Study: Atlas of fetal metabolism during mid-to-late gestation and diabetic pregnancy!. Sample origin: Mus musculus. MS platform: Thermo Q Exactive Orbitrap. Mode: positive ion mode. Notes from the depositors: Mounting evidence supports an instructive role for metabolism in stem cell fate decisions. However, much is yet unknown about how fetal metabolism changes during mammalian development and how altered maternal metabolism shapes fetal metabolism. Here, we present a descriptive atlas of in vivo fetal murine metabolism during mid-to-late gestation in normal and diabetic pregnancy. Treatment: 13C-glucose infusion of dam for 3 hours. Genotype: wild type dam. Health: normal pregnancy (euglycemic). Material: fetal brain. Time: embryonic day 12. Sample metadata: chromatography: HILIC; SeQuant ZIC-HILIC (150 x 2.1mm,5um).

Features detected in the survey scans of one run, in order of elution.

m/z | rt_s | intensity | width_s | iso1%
212.0599 | 743 | 1.4e5 | 53 | 8
212.0136 | 743 | 1.2e5 | 27 | 6
147.1172 | 743 | 9.5e4 | 30 | -
212.1781 | 743 | 8.2e4 | 27 | -
147.1046 | 743 | 7.1e4 | 27 | -
317.2169 | 743 | 3.9e4 | 27 | -
147.0988 | 743 | 3.9e4 | 23 | -
399.1428 | 743 | 3.7e4 | 120 | 20
340.1881 | 743 | 3.3e4 | 23 | -
204.1336 | 743 | 2.5e4 | 23 | -
423.1809 | 743 | 2.2e4 | 36 | -
207.0912 | 743 | 1.8e4 | 36 | -
285.0680 | 743 | 1.5e4 | 40 | -
130.0696 | 743 | 1.4e4 | 27 | -
130.0461 | 743 | 1.3e4 | 20 | -
217.1788 | 743 | 1.1e4 | 266 | -
220.1813 | 743 | 1.1e4 | 682 | -
118.0515 | 743 | 9.5e3 | 125 | -
173.1087 | 743 | 9.3e3 | 33 | -
226.1067 | 743 | 8.1e3 | 175 | -
171.0528 | 743 | 7.8e3 | 30 | -
490.1633 | 747 | 1.5e5 | 20 | 20
191.1019 | 747 | 1.3e5 | 23 | 8
212.0858 | 747 | 1.2e5 | 33 | -
212.1757 | 747 | 9.4e4 | 87 | -
84.0811 | 747 | 8.6e4 | 26 | -
213.0935 | 747 | 7.5e4 | 50 | -
212.0100 | 747 | 7.0e4 | 60 | 12
129.1019 | 747 | 6.9e4 | 20 | -
512.1458 | 747 | 4.9e4 | 23 | -
212.0769 | 747 | 2.6e4 | 70 | -
506.1268 | 747 | 2.5e4 | 23 | -
636.2543 | 747 | 1.8e4 | 20 | -
212.0685 | 747 | 1.7e4 | 33 | -
225.0893 | 747 | 1.5e4 | 30 | -
112.0756 | 747 | 1.5e4 | 30 | -
262.0496 | 747 | 1.4e4 | 20 | -
439.2090 | 747 | 1.1e4 | 20 | -
616.1731 | 747 | 1.1e4 | 37 | -
358.2706 | 747 | 9.6e3 | 23 | -
150.0756 | 747 | 8.4e3 | 469 | -
421.3200 | 747 | 7.5e3 | 46 | -
300.1934 | 747 | 7.5e3 | 26 | -
279.0921 | 747 | 7.2e3 | 51 | -
216.1224 | 747 | 6.6e3 | 431 | -
218.1097 | 747 | 6.6e3 | 57 | -
304.0649 | 750 | 1.8e5 | 20 | 14
147.1603 | 750 | 1.6e5 | 30 | 9
360.0311 | 750 | 1.6e5 | 19 | 11
212.1271 | 750 | 1.3e5 | 23 | 9
660.1701 | 750 | 1.2e5 | 16 | 26
339.1018 | 750 | 9.9e4 | 16 | -
276.0702 | 750 | 5.6e4 | 20 | -
789.2484 | 750 | 5.3e4 | 13 | -
687.1079 | 750 | 4.8e4 | 19 | -
194.0441 | 750 | 4.4e4 | 20 | -
353.1175 | 750 | 4.1e4 | 16 | -
286.0544 | 750 | 3.9e4 | 16 | -
326.0888 | 750 | 3.8e4 | 16 | -
533.1622 | 750 | 3.3e4 | 20 | -
385.2428 | 750 | 2.9e4 | 20 | -
216.6309 | 750 | 2.7e4 | 20 | -
258.0596 | 750 | 2.7e4 | 19 | -
811.2247 | 750 | 2.5e4 | 13 | -
492.1379 | 750 | 2.5e4 | 20 | -
681.0967 | 750 | 2.4e4 | 13 | -
679.2671 | 750 | 2.2e4 | 13 | -
367.1331 | 750 | 2.1e4 | 26 | -
432.2545 | 750 | 1.9e4 | 23 | -
327.0921 | 750 | 1.7e4 | 16 | -
128.0703 | 750 | 1.4e4 | 49 | -
80.5181 | 750 | 1.2e4 | 13 | -
198.1229 | 750 | 1.1e4 | 184 | -
129.0655 | 750 | 9.9e3 | 197 | -
166.0491 | 750 | 8.6e3 | 74 | -
150.0262 | 750 | 7.0e3 | 81 | -
555.1445 | 753 | 2.1e5 | 19 | 24
425.1382 | 753 | 7.9e4 | 16 | 25
147.1242 | 753 | 6.3e4 | 26 | -
385.0710 | 753 | 4.8e4 | 23 | -
147.1365 | 753 | 4.5e4 | 30 | -
147.0888 | 753 | 4.4e4 | 23 | -
212.0542 | 753 | 4.1e4 | 23 | -
401.0486 | 753 | 3.1e4 | 26 | -
212.1373 | 753 | 3.1e4 | 39 | -
382.1987 | 753 | 2.4e4 | 33 | -
492.1817 | 753 | 2.4e4 | 13 | -
571.1182 | 753 | 2.3e4 | 16 | -
490.1492 | 753 | 2.1e4 | 20 | -
130.0496 | 753 | 1.8e4 | 90 | -
186.1231 | 753 | 1.6e4 | 87 | -
147.0802 | 753 | 1.5e4 | 27 | -
392.2857 | 753 | 1.0e4 | 111 | -
250.1792 | 753 | 9.7e3 | 280 | -
394.1876 | 753 | 9.7e3 | 87 | -
264.1581 | 753 | 9.2e3 | 469 | -
187.0958 | 753 | 8.6e3 | 407 | -
128.1067 | 753 | 8.1e3 | 98 | -
271.2256 | 753 | 8.0e3 | 85 | -
147.1323 | 757 | 1.9e5 | 13 | -
212.1294 | 757 | 1.3e5 | 20 | 8
250.0499 | 757 | 1.0e5 | 85 | 10
366.0391 | 757 | 9.8e4 | 29 | 17
212.0632 | 757 | 9.6e4 | 20 | -
174.1231 | 757 | 4.8e4 | 20 | -
235.0794 | 757 | 4.0e4 | 130 | -
147.0863 | 757 | 3.5e4 | 30 | -
212.1353 | 757 | 3.4e4 | 53 | -
212.1168 | 757 | 3.4e4 | 30 | -
147.1011 | 757 | 3.2e4 | 40 | -
407.0529 | 757 | 3.1e4 | 23 | -
212.0492 | 757 | 2.7e4 | 13 | -
388.0208 | 757 | 2.5e4 | 26 | -
165.0669 | 757 | 2.1e4 | 438 | -
229.1536 | 757 | 1.8e4 | 59 | -
382.0129 | 757 | 1.6e4 | 26 | -
423.0300 | 757 | 1.5e4 | 23 | -
464.0159 | 757 | 1.4e4 | 26 | -
528.1087 | 757 | 9.6e3 | 20 | -
118.1000 | 757 | 9.6e3 | 223 | -
251.1591 | 757 | 9.3e3 | 16 | -
170.1284 | 757 | 8.5e3 | 33 | -
73.0650 | 757 | 8.2e3 | 167 | -
384.2192 | 757 | 8.0e3 | 237 | -
415.2093 | 757 | 8.0e3 | 75 | -
212.1143 | 760 | 3.9e4 | 46 | -
212.1730 | 760 | 3.4e4 | 81 | -
236.0722 | 760 | 2.7e4 | 137 | -
212.0715 | 760 | 2.6e4 | 36 | -
363.0449 | 760 | 2.3e4 | 43 | -
429.0346 | 760 | 1.3e4 | 23 | -
249.1952 | 760 | 9.4e3 | 177 | -
202.1433 | 760 | 8.0e3 | 448 | -
212.1207 | 763 | 1.6e4 | 57 | -
464.0020 | 763 | 1.3e4 | 23 | -
267.0581 | 763 | 1.0e4 | 20 | -
175.1787 | 766 | 5.3e4 | 13 | -
219.1331 | 766 | 2.0e4 | 39 | -
180.1013 | 766 | 8.9e3 | 219 | -
136.0753 | 766 | 5.9e3 | 335 | -
175.0557 | 770 | 1.2e5 | 13 | -
175.1463 | 770 | 6.7e4 | 23 | -
124.0409 | 770 | 1.3e4 | 414 | -
201.1589 | 770 | 8.7e3 | 171 | -
196.1172 | 770 | 8.0e3 | 356 | -
299.3042 | 770 | 7.1e3 | 321 | -
182.1169 | 770 | 7.1e3 | 58 | -
483.9894 | 770 | 6.7e3 | 23 | -
236.1116 | 770 | 5.3e3 | 33 | -
175.0956 | 773 | 1.1e5 | 13 | -
175.1121 | 773 | 1.1e5 | 33 | -
175.1339 | 773 | 5.5e4 | 23 | -
125.0376 | 773 | 1.5e4 | 431 | -
195.0644 | 773 | 7.9e3 | 503 | -
175.1429 | 776 | 2.0e5 | 26 | 8
164.0663 | 776 | 1.7e5 | 445 | 5
175.1795 | 776 | 1.6e5 | 27 | -
175.0579 | 776 | 1.6e5 | 23 | 8
386.2050 | 776 | 1.1e5 | 30 | 15
146.1647 | 776 | 6.3e4 | 694 | -
175.1008 | 776 | 5.4e4 | 20 | -
70.0649 | 776 | 3.2e4 | 16 | -
157.1079 | 776 | 1.0e4 | 27 | -
314.1779 | 776 | 8.9e3 | 100 | -
178.9855 | 776 | 8.8e3 | 153 | -
185.1165 | 776 | 8.6e3 | 266 | -
200.1638 | 776 | 7.9e3 | 349 | -
190.9567 | 776 | 7.9e3 | 277 | -
408.1868 | 776 | 7.7e3 | 20 | -
74.0234 | 776 | 7.2e3 | 30 | -
118.1203 | 776 | 7.1e3 | 112 | -
180.9035 | 776 | 6.2e3 | 187 | -
186.9112 | 776 | 6.2e3 | 121 | -
198.0964 | 776 | 6.1e3 | 27 | -
183.0973 | 776 | 5.9e3 | 33 | -
161.0917 | 776 | 5.6e3 | 23 | -
91.0538 | 776 | 5.1e3 | 23 | -
158.0919 | 779 | 1.1e5 | 30 | -
219.0819 | 779 | 9.2e4 | 23 | -
284.1955 | 779 | 5.6e4 | 37 | -
238.1138 | 779 | 4.8e4 | 23 | -
157.1694 | 779 | 4.8e4 | 80 | -
219.1077 | 779 | 3.5e4 | 23 | -
178.1283 | 779 | 3.2e4 | 30 | -
237.0801 | 779 | 2.6e4 | 27 | -
254.0913 | 779 | 2.6e4 | 23 | -
213.0739 | 779 | 2.1e4 | 23 | -
130.0972 | 779 | 1.8e4 | 33 | -
295.0763 | 779 | 1.7e4 | 27 | -
253.0952 | 779 | 1.6e4 | 30 | -
349.2289 | 779 | 1.5e4 | 16 | -
371.2110 | 779 | 1.5e4 | 13 | -
235.0555 | 779 | 1.3e4 | 20 | -
179.0898 | 779 | 1.2e4 | 23 | -
317.0581 | 779 | 1.2e4 | 23 | -
391.0508 | 779 | 1.1e4 | 23 | -
259.0742 | 779 | 1.0e4 | 20 | -
215.0154 | 779 | 7.5e3 | 173 | -
354.2834 | 779 | 7.4e3 | 33 | -
295.1177 | 779 | 7.2e3 | 17 | -
201.1230 | 779 | 5.9e3 | 23 | -
257.1521 | 783 | 2.1e5 | 33 | 8
123.0401 | 783 | 1.0e5 | 508 | -
175.1058 | 783 | 3.3e4 | 30 | -
218.9834 | 783 | 1.4e4 | 256 | -
428.2734 | 783 | 1.2e4 | 33 | -
277.0719 | 783 | 9.2e3 | 23 | -
73.0652 | 783 | 9.1e3 | 339 | -
186.1117 | 783 | 8.3e3 | 445 | -
169.0854 | 783 | 8.1e3 | 33 | -
239.9314 | 783 | 7.4e3 | 285 | -
462.1441 | 783 | 7.4e3 | 40 | -
115.0753 | 783 | 6.6e3 | 469 | -
245.1486 | 783 | 6.3e3 | 23 | -
220.1768 | 783 | 6.1e3 | 295 | -
253.1464 | 783 | 5.9e3 | 302 | -
112.0756 | 783 | 5.0e3 | 72 | -
175.1279 | 786 | 8.5e4 | 26 | -
212.0776 | 786 | 1.4e4 | 143 | -
313.0738 | 786 | 8.2e3 | 13 | -
167.1464 | 786 | 7.1e3 | 40 | -
179.1059 | 786 | 6.4e3 | 24 | -
246.2419 | 786 | 6.1e3 | 82 | -
146.1171 | 786 | 5.5e3 | 292 | -
255.0964 | 789 | 3.0e4 | 40 | -
275.0898 | 789 | 2.0e4 | 280 | -
396.9143 | 789 | 1.2e4 | 68 | -
244.9320 | 789 | 8.7e3 | 142 | -
285.1989 | 789 | 8.3e3 | 27 | -
279.0923 | 789 | 6.0e3 | 30 | -
214.1793 | 789 | 5.8e3 | 101 | -
244.0324 | 789 | 4.4e3 | 51 | -
175.0844 | 793 | 2.2e4 | 43 | -
175.1307 | 793 | 1.8e4 | 17 | -
217.9491 | 793 | 1.5e4 | 246 | -
400.8856 | 793 | 1.1e4 | 78 | -
118.0522 | 793 | 9.0e3 | 115 | -
176.9610 | 793 | 6.7e3 | 170 | -
231.1426 | 793 | 6.5e3 | 27 | -
243.0733 | 793 | 6.1e3 | 57 | -
154.0858 | 793 | 5.4e3 | 38 | -
272.2572 | 793 | 5.2e3 | 34 | -
137.0705 | 796 | 1.3e5 | 30 | 8
313.9819 | 796 | 8.8e3 | 171 | -
158.9214 | 796 | 8.5e3 | 135 | -
332.0523 | 796 | 6.6e3 | 170 | -
171.0530 | 796 | 5.3e3 | 107 | -
203.0059 | 800 | 2.3e4 | 239 | -
163.0323 | 800 | 1.9e4 | 311 | -
274.0558 | 800 | 1.9e4 | 287 | -
220.9243 | 800 | 1.6e4 | 184 | -
201.9722 | 800 | 1.2e4 | 145 | -
354.0342 | 800 | 7.7e3 | 229 | -
139.1113 | 800 | 6.9e3 | 349 | -
179.0099 | 800 | 5.8e3 | 275 | -
142.9476 | 803 | 5.7e4 | 215 | -
322.9087 | 803 | 1.3e4 | 82 | -
391.9588 | 803 | 1.0e4 | 99 | -
140.0208 | 803 | 6.8e3 | 318 | -
153.0905 | 803 | 5.9e3 | 315 | -
304.9354 | 803 | 4.7e3 | 24 | -
137.9834 | 807 | 3.6e4 | 318 | -
175.0592 | 807 | 1.4e4 | 28 | -
198.9426 | 807 | 6.6e3 | 163 | -
103.0867 | 807 | 6.1e3 | 264 | -
271.2255 | 807 | 6.1e3 | 157 | -
188.0913 | 807 | 5.9e3 | 292 | -
321.9119 | 807 | 5.5e3 | 91 | -
451.1175 | 810 | 3.5e4 | 17 | -
212.0567 | 810 | 3.1e4 | 14 | -
189.1610 | 810 | 2.9e4 | 35 | -
189.2026 | 810 | 2.2e4 | 35 | -
473.0997 | 810 | 1.6e4 | 17 | -
252.1622 | 810 | 1.5e4 | 24 | -
212.1179 | 810 | 1.2e4 | 56 | -
189.1412 | 810 | 1.0e4 | 35 | -
173.1163 | 810 | 8.5e3 | 345 | -
222.9201 | 810 | 7.4e3 | 219 | -
134.0444 | 810 | 5.8e3 | 24 | -
340.0272 | 810 | 5.5e3 | 42 | -
309.1643 | 810 | 4.8e3 | 42 | -
190.1311 | 813 | 4.5e4 | 24 | -
211.1160 | 813 | 2.9e4 | 24 | -
144.1126 | 813 | 2.5e4 | 28 | -
212.1234 | 813 | 1.9e4 | 17 | -
291.0673 | 813 | 1.4e4 | 290 | -
400.2217 | 813 | 1.2e4 | 24 | -
233.0979 | 813 | 8.2e3 | 17 | -
193.0011 | 813 | 7.2e3 | 212 | -
172.1076 | 813 | 6.6e3 | 25 | -
184.1328 | 813 | 5.8e3 | 294 | -
212.0474 | 813 | 5.7e3 | 21 | -
353.2054 | 813 | 5.4e3 | 123 | -
220.1322 | 813 | 5.1e3 | 52 | -
286.2000 | 813 | 5.0e3 | 109 | -
167.1466 | 813 | 4.8e3 | 28 | -
140.9586 | 813 | 4.7e3 | 42 | -
212.0634 | 817 | 5.2e4 | 31 | -
122.0061 | 817 | 3.8e4 | 318 | -
189.1271 | 817 | 2.6e4 | 14 | -
189.1249 | 817 | 2.4e4 | 28 | -
223.9534 | 817 | 1.3e4 | 229 | -
189.1225 | 817 | 1.2e4 | 49 | -
318.9373 | 817 | 7.8e3 | 201 | -
82.0141 | 817 | 6.1e3 | 281 | -
225.1221 | 817 | 6.0e3 | 274 | -
189.0660 | 820 | 2.2e4 | 21 | -
242.9984 | 820 | 9.7e3 | 208 | -
189.1479 | 820 | 8.5e3 | 275 | -
260.0095 | 820 | 5.6e3 | 25 | -
206.1386 | 820 | 5.1e3 | 71 | -
147.1680 | 820 | 4.8e3 | 25 | -
129.0655 | 827 | 6.6e3 | 295 | -
134.0806 | 827 | 6.5e3 | 312 | -
284.2936 | 827 | 4.7e3 | 99 | -
91.0540 | 827 | 4.2e3 | 39 | -
274.9581 | 831 | 8.2e4 | 28 | -
306.8507 | 831 | 1.3e4 | 24 | -
325.8951 | 831 | 1.3e4 | 28 | -
278.8607 | 831 | 7.3e3 | 17 | -
495.8465 | 831 | 6.6e3 | 17 | -
113.0597 | 831 | 4.8e3 | 94 | -
128.0816 | 831 | 4.8e3 | 42 | -
262.8871 | 834 | 7.5e4 | 28 | -
284.8689 | 834 | 4.3e4 | 28 | -
279.9136 | 834 | 4.3e4 | 28 | -
300.8426 | 834 | 8.2e3 | 24 | -
366.9090 | 834 | 7.3e3 | 21 | -
320.9268 | 834 | 6.5e3 | 24 | -
490.8909 | 834 | 4.8e3 | 18 | -
156.1378 | 834 | 4.5e3 | 50 | -
469.0188 | 838 | 7.4e3 | 24 | -
92.0708 | 838 | 6.4e3 | 277 | -
236.1118 | 838 | 4.9e3 | 74 | -
314.1777 | 838 | 4.5e3 | 25 | -
268.1894 | 838 | 4.4e3 | 28 | -
138.0658 | 841 | 4.8e3 | 18 | -
352.9698 | 841 | 4.4e3 | 28 | -
169.0853 | 845 | 5.4e3 | 258 | -
306.1799 | 845 | 5.0e3 | 28 | -
169.0466 | 845 | 4.6e3 | 95 | -
170.1283 | 845 | 4.0e3 | 46 | -
100.0244 | 845 | 3.8e3 | 28 | -
212.0613 | 848 | 5.9e4 | 39 | -
342.2006 | 848 | 7.7e3 | 133 | -
104.0989 | 848 | 7.0e3 | 105 | -
161.0916 | 848 | 4.2e3 | 32 | -
185.1531 | 848 | 4.2e3 | 21 | -
136.9458 | 852 | 5.8e3 | 264 | -
104.0742 | 852 | 5.3e3 | 21 | -
134.0444 | 852 | 4.9e3 | 53 | -
304.9355 | 852 | 4.8e3 | 74 | -
337.8976 | 855 | 1.4e5 | 25 | -
354.9240 | 855 | 1.0e5 | 28 | -
342.8530 | 855 | 3.7e4 | 25 | -
359.8794 | 855 | 3.6e4 | 28 | -
364.8348 | 855 | 3.0e4 | 25 | -
400.8950 | 855 | 1.3e4 | 18 | -
386.8164 | 855 | 1.0e4 | 28 | -
270.1799 | 855 | 8.8e3 | 254 | -
405.8487 | 855 | 8.1e3 | 21 | -
416.8707 | 855 | 5.4e3 | 14 | -
212.0495 | 859 | 1.1e4 | 46 | -
257.1484 | 863 | 1.9e4 | 374 | -
212.0728 | 863 | 1.7e4 | 35 | -
223.9854 | 863 | 4.8e3 | 63 | -
213.1226 | 863 | 4.1e3 | 28 | -
239.9631 | 866 | 8.3e3 | 291 | -
118.0905 | 866 | 5.2e3 | 46 | -
245.1487 | 866 | 4.4e3 | 60 | -
170.0923 | 866 | 4.3e3 | 50 | -
288.2520 | 866 | 4.3e3 | 28 | -
154.0857 | 870 | 5.1e3 | 49 | -
171.1725 | 870 | 4.7e3 | 21 | -
260.0096 | 873 | 4.6e3 | 32 | -
167.1466 | 873 | 4.1e3 | 25 | -
240.9972 | 873 | 4.0e3 | 39 | -
212.1259 | 880 | 5.6e4 | 81 | -
277.0937 | 880 | 9.0e3 | 244 | -
220.1321 | 880 | 5.2e3 | 42 | -
147.1680 | 880 | 4.9e3 | 74 | -
199.0140 | 880 | 4.4e3 | 28 | -
140.9586 | 884 | 4.6e3 | 91 | -
242.9062 | 884 | 4.4e3 | 39 | -
174.1484 | 884 | 4.3e3 | 56 | -
178.9025 | 884 | 4.1e3 | 32 | -
261.1199 | 887 | 3.6e4 | 319 | 12
434.8902 | 887 | 2.1e4 | 25 | -
290.0334 | 887 | 1.3e4 | 295 | -
497.8858 | 887 | 8.4e3 | 25 | -
187.9444 | 887 | 4.9e3 | 106 | -
230.1741 | 887 | 4.2e3 | 60 | -
354.2833 | 887 | 4.2e3 | 32 | -
212.1746 | 891 | 5.5e4 | 32 | -
417.8639 | 891 | 9.2e3 | 25 | -
439.8458 | 891 | 7.6e3 | 18 | -
118.0818 | 891 | 5.2e3 | 268 | -
104.0671 | 891 | 4.2e3 | 60 | -
197.0082 | 894 | 1.0e4 | 277 | -
432.8852 | 894 | 9.4e3 | 244 | -
